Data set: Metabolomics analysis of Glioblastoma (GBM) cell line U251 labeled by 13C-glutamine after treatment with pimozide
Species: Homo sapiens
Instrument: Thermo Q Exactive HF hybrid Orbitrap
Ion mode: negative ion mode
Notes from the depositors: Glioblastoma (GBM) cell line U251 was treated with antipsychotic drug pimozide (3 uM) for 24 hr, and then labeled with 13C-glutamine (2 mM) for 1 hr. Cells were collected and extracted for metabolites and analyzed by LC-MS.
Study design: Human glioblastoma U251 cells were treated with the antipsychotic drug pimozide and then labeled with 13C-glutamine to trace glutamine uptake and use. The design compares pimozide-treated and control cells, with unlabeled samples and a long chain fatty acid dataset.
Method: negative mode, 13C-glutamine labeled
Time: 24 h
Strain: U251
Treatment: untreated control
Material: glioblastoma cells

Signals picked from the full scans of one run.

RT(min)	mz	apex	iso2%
6.58	188.826	1.2e6	-
6.58	335.050	4.7e5	-
6.58	263.097	4.2e5	-
6.58	235.837	3.1e5	-
6.58	239.832	2.6e5	-
6.59	327.932	4.8e5	-
6.59	337.047	3.3e5	-
6.59	253.999	1.0e6	40
6.59	216.043	2.8e5	-
6.59	616.449	1.6e5	-
6.59	329.929	3.7e5	-
6.59	614.450	1.6e5	-
6.59	401.864	1.5e5	-
6.59	466.585	6.4e5	-
6.59	464.587	4.7e5	-
6.59	540.517	4.0e5	-
6.59	542.513	3.5e5	-
6.59	538.520	2.6e5	-
6.59	396.647	1.8e5	-
6.59	470.579	1.5e5	-
6.60	392.652	8.9e5	-
6.60	390.655	8.4e5	-
6.60	394.650	4.5e5	-
6.60	468.582	4.1e5	-
6.60	388.658	3.7e5	-
6.60	351.792	2.9e5	-
6.60	427.721	2.1e5	-
6.60	462.591	2.0e5	-
6.60	429.719	1.7e5	-
6.60	322.715	1.7e5	-
6.60	314.725	1.2e6	-
6.60	242.790	1.1e6	-
6.60	279.856	8.7e5	-
6.60	320.717	8.3e5	-
6.60	240.793	7.5e5	-
6.60	244.787	6.7e5	-
6.60	353.789	5.4e5	-
6.60	277.859	5.2e5	-
6.60	281.853	4.1e5	-
6.60	355.786	3.7e5	-
